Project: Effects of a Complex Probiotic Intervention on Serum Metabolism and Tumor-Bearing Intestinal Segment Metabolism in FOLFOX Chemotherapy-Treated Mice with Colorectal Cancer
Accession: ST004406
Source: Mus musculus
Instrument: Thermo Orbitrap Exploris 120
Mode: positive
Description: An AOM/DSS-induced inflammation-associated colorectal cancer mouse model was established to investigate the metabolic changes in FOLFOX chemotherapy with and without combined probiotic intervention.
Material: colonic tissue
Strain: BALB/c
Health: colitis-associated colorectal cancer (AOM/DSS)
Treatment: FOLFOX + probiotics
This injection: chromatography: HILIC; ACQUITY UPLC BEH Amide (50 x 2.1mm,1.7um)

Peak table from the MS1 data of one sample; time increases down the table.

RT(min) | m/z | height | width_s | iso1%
0.08 | 83.060 | 2.0e6 | 7 | -
0.16 | 139.915 | 1.2e6 | 6 | -
0.20 | 649.124 | 6.7e5 | 2 | 53
0.20 | 491.292 | 4.4e5 | 2 | -
0.25 | 846.754 | 2.9e6 | 3 | -
0.25 | 926.815 | 1.5e6 | 3 | -
0.25 | 928.831 | 1.3e6 | 4 | -
0.25 | 924.799 | 1.1e6 | 3 | -
0.26 | 423.325 | 2.8e6 | 3 | -
0.26 | 440.352 | 2.6e6 | 2 | -
0.26 | 447.383 | 2.5e6 | 3 | -
0.26 | 369.350 | 2.3e6 | 4 | -
0.26 | 445.367 | 2.3e6 | 2 | -
0.26 | 424.329 | 2.0e6 | 5 | -
0.26 | 850.783 | 1.7e6 | 3 | -
0.26 | 930.845 | 6.3e5 | 3 | -
0.26 | 701.409 | 5.4e5 | 4 | -
0.27 | 630.618 | 2.4e6 | 3 | -
0.27 | 114.066 | 1.4e6 | 9 | -
0.28 | 280.211 | 3.0e6 | 3 | -
0.28 | 424.362 | 2.0e6 | 3 | -
0.28 | 482.404 | 1.7e6 | 3 | -
0.28 | 438.378 | 1.4e6 | 3 | -
0.28 | 452.393 | 1.1e6 | 3 | -
0.28 | 380.337 | 1.1e6 | 3 | -
0.28 | 496.420 | 9.8e5 | 3 | -
0.28 | 394.353 | 6.9e5 | 3 | -
0.29 | 268.211 | 2.8e6 | 2 | -
0.29 | 384.295 | 2.8e6 | 2 | -
0.29 | 526.431 | 2.2e6 | 5 | -
0.31 | 822.536 | 2.6e6 | 5 | 52
0.31 | 312.238 | 2.6e6 | 8 | -
0.31 | 844.523 | 2.5e6 | 3 | -
0.31 | 132.102 | 1.9e6 | 9 | -
0.31 | 370.279 | 1.7e6 | 2 | -
0.31 | 786.523 | 5.6e5 | 3 | -
0.32 | 716.558 | 1.7e6 | 3 | 44
0.32 | 82.957 | 9.3e5 | 3 | -
0.32 | 87.624 | 9.0e5 | 3 | -
0.32 | 82.733 | 7.7e5 | 3 | -
0.33 | 824.554 | 2.9e6 | 4 | 51
0.33 | 81.395 | 2.7e6 | 3 | -
0.33 | 726.538 | 2.5e6 | 3 | 34
0.33 | 81.731 | 2.2e6 | 3 | -
0.33 | 702.542 | 2.2e6 | 3 | 44
0.33 | 718.536 | 2.2e6 | 3 | 45
0.33 | 728.520 | 1.5e6 | 5 | 46
0.33 | 700.524 | 1.2e6 | 3 | 41
0.33 | 767.538 | 1.2e6 | 3 | -
0.33 | 81.507 | 1.2e6 | 3 | -
0.33 | 728.557 | 1.2e6 | 3 | 64
0.33 | 84.733 | 9.8e5 | 3 | -
0.33 | 84.062 | 7.6e5 | 3 | -
0.33 | 86.728 | 4.2e5 | 3 | -
0.34 | 716.521 | 2.3e6 | 3 | 52
0.34 | 772.524 | 2.3e6 | 5 | -
0.34 | 704.521 | 1.8e6 | 3 | 55
0.34 | 770.509 | 1.4e6 | 4 | -
0.34 | 237.087 | 1.2e6 | 5 | -
0.34 | 692.558 | 1.1e6 | 3 | -
0.34 | 181.028 | 7.0e5 | 2 | -
0.34 | 78.505 | 5.4e5 | 3 | -
0.34 | 279.079 | 2.6e5 | 3 | -
0.34 | 158.165 | 2.6e5 | 3 | -
0.35 | 83.060 | 2.1e6 | 16 | -
0.35 | 273.167 | 9.8e5 | 5 | -
0.35 | 461.272 | 9.4e5 | 4 | -
0.35 | 275.125 | 9.0e5 | 5 | -
0.35 | 317.193 | 7.8e5 | 5 | -
0.35 | 207.076 | 7.8e5 | 7 | -
0.35 | 530.346 | 5.3e5 | 4 | -
0.35 | 215.125 | 5.2e5 | 4 | -
0.35 | 134.117 | 4.3e5 | 3 | -
0.35 | 928.832 | 3.0e5 | 3 | -
0.36 | 259.151 | 2.3e6 | 4 | 17
0.36 | 838.558 | 1.1e6 | 4 | 40
0.36 | 453.167 | 8.5e5 | 3 | -
0.36 | 904.829 | 7.8e5 | 3 | 51
0.36 | 193.143 | 7.8e5 | 5 | -
0.36 | 877.802 | 7.4e5 | 3 | 51
0.36 | 898.784 | 6.4e5 | 4 | 67
0.36 | 251.139 | 5.3e5 | 5 | -
0.36 | 97.076 | 5.1e5 | 16 | -
0.36 | 872.769 | 4.8e5 | 4 | 54
0.36 | 565.539 | 4.7e5 | 5 | -
0.36 | 186.149 | 4.5e5 | 5 | -
0.36 | 884.544 | 4.1e5 | 3 | -
0.36 | 644.598 | 4.0e5 | 4 | -
0.36 | 930.848 | 3.9e5 | 4 | -
0.36 | 140.118 | 3.8e5 | 3 | -
0.36 | 352.320 | 3.7e5 | 4 | -
0.36 | 333.167 | 3.7e5 | 3 | -
0.36 | 541.367 | 3.6e5 | 5 | -
0.36 | 850.784 | 3.3e5 | 3 | -
0.36 | 90.091 | 3.1e5 | 15 | -
0.36 | 628.601 | 2.6e5 | 7 | -
0.37 | 196.097 | 2.7e6 | 4 | -
0.37 | 246.069 | 2.2e6 | 5 | 13
0.37 | 790.559 | 2.2e6 | 5 | -
0.37 | 221.095 | 2.2e6 | 5 | -
0.37 | 298.222 | 2.1e6 | 5 | 15
0.37 | 247.053 | 1.8e6 | 5 | -
0.37 | 521.512 | 1.3e6 | 5 | -
0.37 | 303.177 | 1.3e6 | 5 | -
0.37 | 72.081 | 8.7e5 | 4 | -
0.37 | 647.616 | 8.4e5 | 9 | -
0.37 | 836.544 | 8.2e5 | 4 | -
0.37 | 649.631 | 8.2e5 | 7 | 30
0.37 | 337.273 | 7.1e5 | 6 | -
0.37 | 302.207 | 6.4e5 | 6 | -
0.37 | 814.558 | 6.3e5 | 5 | -
0.37 | 812.543 | 6.0e5 | 5 | 38
0.37 | 620.597 | 5.9e5 | 6 | 40
0.37 | 560.501 | 5.5e5 | 3 | -
0.37 | 517.367 | 5.5e5 | 6 | -
0.37 | 592.566 | 5.2e5 | 5 | 47
0.37 | 840.573 | 4.8e5 | 5 | 47
0.37 | 190.050 | 3.7e5 | 5 | -
0.37 | 126.102 | 3.4e5 | 8 | -
0.37 | 565.365 | 3.3e5 | 3 | -
0.37 | 488.300 | 2.9e5 | 4 | -
0.37 | 99.055 | 2.7e5 | 13 | -
0.38 | 247.165 | 2.5e6 | 4 | -
0.38 | 267.134 | 2.4e6 | 3 | -
0.38 | 265.121 | 1.8e6 | 3 | 17
0.38 | 261.110 | 1.3e6 | 5 | -
0.38 | 161.071 | 1.3e6 | 5 | -
0.38 | 172.063 | 1.3e6 | 7 | -
0.38 | 179.127 | 1.2e6 | 4 | -
0.38 | 566.550 | 1.0e6 | 5 | 41
0.38 | 235.111 | 1.0e6 | 3 | -
0.38 | 381.311 | 9.1e5 | 4 | -
0.38 | 270.191 | 8.8e5 | 7 | -
0.38 | 342.249 | 7.7e5 | 7 | -
0.38 | 316.223 | 7.4e5 | 6 | -
0.38 | 114.091 | 7.3e5 | 4 | -
0.38 | 201.109 | 7.0e5 | 4 | -
0.38 | 319.151 | 6.4e5 | 5 | -
0.38 | 177.066 | 6.2e5 | 13 | -
0.38 | 169.076 | 6.1e5 | 5 | -
0.38 | 537.507 | 6.1e5 | 5 | -
0.38 | 255.065 | 6.0e5 | 3 | -
0.38 | 137.071 | 5.1e5 | 4 | -
0.38 | 124.087 | 4.5e5 | 3 | -
0.38 | 118.086 | 4.2e5 | 15 | -
0.38 | 326.305 | 3.8e5 | 3 | -
0.38 | 158.117 | 3.8e5 | 4 | -
0.38 | 174.055 | 3.7e5 | 4 | -
0.38 | 103.075 | 3.5e5 | 5 | -
0.38 | 367.295 | 2.8e5 | 7 | -
0.38 | 811.487 | 1.9e5 | 4 | -
0.39 | 189.148 | 2.5e6 | 3 | -
0.39 | 243.170 | 2.1e6 | 3 | -
0.39 | 171.138 | 1.7e6 | 3 | -
0.39 | 174.078 | 1.4e6 | 3 | -
0.39 | 261.069 | 1.3e6 | 4 | -
0.39 | 205.060 | 1.3e6 | 5 | -
0.39 | 289.162 | 1.2e6 | 3 | -
0.39 | 158.060 | 1.0e6 | 7 | -
0.39 | 116.070 | 9.7e5 | 5 | -
0.39 | 415.280 | 8.4e5 | 3 | -
0.39 | 305.136 | 7.1e5 | 3 | -
0.39 | 129.102 | 7.0e5 | 3 | -
0.39 | 229.043 | 6.2e5 | 3 | -
0.39 | 187.144 | 6.1e5 | 3 | -
0.39 | 288.192 | 4.9e5 | 4 | -
0.39 | 174.068 | 4.6e5 | 3 | -
0.39 | 187.050 | 4.4e5 | 5 | -
0.39 | 157.076 | 4.1e5 | 11 | -
0.39 | 429.372 | 2.4e5 | 6 | -
0.39 | 292.227 | 2.2e5 | 3 | -
0.40 | 311.233 | 1.8e6 | 2 | -
0.40 | 788.543 | 1.5e6 | 5 | -
0.40 | 204.065 | 1.3e6 | 5 | -
0.40 | 254.196 | 1.3e6 | 6 | -
0.40 | 247.094 | 1.1e6 | 3 | -
0.40 | 226.165 | 9.4e5 | 6 | -
0.40 | 165.112 | 9.4e5 | 3 | -
0.40 | 162.055 | 7.7e5 | 5 | -
0.40 | 279.231 | 6.8e5 | 4 | -
0.40 | 314.217 | 2.9e5 | 3 | -
0.41 | 372.293 | 2.4e6 | 2 | -
0.41 | 577.518 | 2.3e6 | 2 | -
0.41 | 368.261 | 1.9e6 | 2 | -
0.41 | 253.164 | 1.7e6 | 5 | -
0.41 | 793.582 | 1.5e6 | 3 | -
0.41 | 771.514 | 1.3e6 | 3 | -
0.41 | 288.289 | 1.1e6 | 3 | -
0.41 | 348.134 | 9.4e5 | 3 | -
0.41 | 251.105 | 8.6e5 | 5 | -
0.41 | 787.489 | 7.4e5 | 2 | -
0.41 | 380.331 | 7.3e5 | 6 | -
0.41 | 294.145 | 4.5e5 | 4 | -
0.41 | 275.147 | 4.1e5 | 3 | -
0.43 | 150.055 | 1.2e6 | 3 | -
0.43 | 74.060 | 6.9e5 | 7 | -
0.43 | 366.292 | 6.8e5 | 5 | -
0.43 | 182.081 | 6.7e5 | 4 | -
0.43 | 304.187 | 4.2e5 | 5 | -
0.43 | 346.346 | 4.1e5 | 3 | -
